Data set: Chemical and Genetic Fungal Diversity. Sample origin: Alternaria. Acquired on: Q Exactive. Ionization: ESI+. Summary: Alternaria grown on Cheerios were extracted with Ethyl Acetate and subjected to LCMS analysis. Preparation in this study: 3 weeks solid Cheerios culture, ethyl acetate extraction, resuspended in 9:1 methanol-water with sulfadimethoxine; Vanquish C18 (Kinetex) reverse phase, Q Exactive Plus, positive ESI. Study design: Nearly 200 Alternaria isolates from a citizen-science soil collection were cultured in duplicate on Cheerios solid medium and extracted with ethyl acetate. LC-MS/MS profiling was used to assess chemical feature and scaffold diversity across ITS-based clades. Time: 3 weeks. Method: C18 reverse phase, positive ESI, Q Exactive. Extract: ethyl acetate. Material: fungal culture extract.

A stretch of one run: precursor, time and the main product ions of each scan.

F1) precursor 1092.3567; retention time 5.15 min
strong (>30%): 392.066 448.129
medium (5-30%): 336.004 345.016 374.056 393.069 449.132
weak (<5%): 350.055

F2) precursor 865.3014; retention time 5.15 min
strong (>30%): 392.066 448.129 449.132
medium (5-30%): 336.004 393.069 605.227 623.236 667.265 668.198
weak (<5%): 450.135

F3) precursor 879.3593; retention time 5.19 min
strong (>30%): 392.067 448.129
medium (5-30%): 336.004 393.069 449.132 580.186 581.192 625.219 638.228 682.248

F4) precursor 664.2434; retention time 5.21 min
strong (>30%): 574.212
medium (5-30%): 401.055 411.063 413.079 531.196 559.190 575.215 602.208 664.244
weak (<5%): 546.219

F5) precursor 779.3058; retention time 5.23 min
strong (>30%): 392.066 448.129
medium (5-30%): 336.004 345.017 393.069 449.132 582.202
weak (<5%): 374.056 583.205

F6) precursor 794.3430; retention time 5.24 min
strong (>30%): 307.014 391.071 392.068 448.129 579.227
medium (5-30%): 335.008 419.175 432.098 449.131 580.231

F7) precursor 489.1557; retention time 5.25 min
strong (>30%): 392.066 448.129
medium (5-30%): 336.004 345.016 374.056 393.069 449.132
weak (<5%): 278.982 334.996 350.055

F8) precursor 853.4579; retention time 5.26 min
strong (>30%): 438.225
medium (5-30%): 394.198 439.228
weak (<5%): 392.066 395.202 448.129

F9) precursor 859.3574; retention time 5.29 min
strong (>30%): 555.190
medium (5-30%): 554.184 556.194 662.253
weak (<5%): 287.164 526.189 540.168

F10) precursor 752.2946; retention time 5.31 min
strong (>30%): 555.191
medium (5-30%): 392.066 448.129 554.184 556.194
weak (<5%): 526.189 540.168

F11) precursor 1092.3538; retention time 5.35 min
strong (>30%): 392.066 448.128
medium (5-30%): 336.004 345.016 393.069 449.131
weak (<5%): 374.055

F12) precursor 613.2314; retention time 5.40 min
strong (>30%): 307.014 335.008 391.071 398.117 416.128 473.186 613.232
medium (5-30%): 276.080 363.076 392.077

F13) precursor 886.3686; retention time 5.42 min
strong (>30%): 555.191
medium (5-30%): 554.184 556.194
weak (<5%): 287.164 526.189 540.166

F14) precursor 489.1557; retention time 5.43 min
strong (>30%): 392.066 448.128
medium (5-30%): 336.004 345.016 374.056 393.069 449.132
weak (<5%): 278.982 334.995 350.055

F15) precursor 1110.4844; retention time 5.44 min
strong (>30%): 392.066 448.129
medium (5-30%): 336.004 393.069 449.132
weak (<5%): 345.017 489.157

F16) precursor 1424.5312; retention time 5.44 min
strong (>30%): 392.066 448.129
medium (5-30%): 336.004 393.069 449.132
weak (<5%): 345.017 374.056

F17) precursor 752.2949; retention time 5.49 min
strong (>30%): 555.191
medium (5-30%): 392.066 448.129 554.184 556.194
weak (<5%): 336.004 526.189 540.168

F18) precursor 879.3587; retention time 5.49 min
strong (>30%): 392.066 448.129 638.228
medium (5-30%): 336.004 393.069 449.132 537.211 595.210 639.233 682.254

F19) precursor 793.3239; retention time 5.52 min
strong (>30%): 392.066 448.129
medium (5-30%): 336.004 393.069 449.132 596.218
weak (<5%): 345.017 374.056 391.069 492.155

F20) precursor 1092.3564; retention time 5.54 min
strong (>30%): 392.066 448.129
medium (5-30%): 336.004 345.016 393.069 449.132
weak (<5%): 374.056

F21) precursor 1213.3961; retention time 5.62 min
strong (>30%): 525.180 569.170
medium (5-30%): 392.066 448.128 496.180 497.185 510.157 524.173 526.184 570.173

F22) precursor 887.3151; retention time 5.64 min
strong (>30%): 525.181 569.170
medium (5-30%): 349.060 376.047 496.180 497.185 510.157 524.173 526.184 570.173

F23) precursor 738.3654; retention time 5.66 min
strong (>30%): 341.136 419.176 420.219
medium (5-30%): 210.037 342.139 376.188 421.221 540.218 541.221
weak (<5%): 461.241

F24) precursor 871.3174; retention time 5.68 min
strong (>30%): 525.181 569.170
medium (5-30%): 272.081 496.180 497.186 510.156 524.173 526.184 554.205 570.173

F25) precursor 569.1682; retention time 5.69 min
strong (>30%): 496.180 524.173 525.181 569.169
medium (5-30%): 270.042 376.047 497.186 510.157 526.186 528.192

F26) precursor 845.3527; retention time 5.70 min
strong (>30%): 392.066 448.129
medium (5-30%): 336.004 393.069 449.132 528.192 604.223 605.227
weak (<5%): 227.180 345.017

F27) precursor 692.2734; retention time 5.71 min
strong (>30%): 392.066 448.129
medium (5-30%): 336.004 393.069 449.132
weak (<5%): 345.017 374.056

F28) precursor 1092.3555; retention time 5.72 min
strong (>30%): 392.066 448.128
medium (5-30%): 336.003 345.016 393.068 449.131
weak (<5%): 374.055

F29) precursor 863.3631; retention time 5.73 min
strong (>30%): 392.066 448.129
medium (5-30%): 311.045 336.004 345.016 393.069 449.132
weak (<5%): 119.086 374.056

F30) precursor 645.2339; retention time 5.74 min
strong (>30%): 392.066 448.129
medium (5-30%): 325.141 326.144 336.004 345.017 393.070 449.132
weak (<5%): 374.056
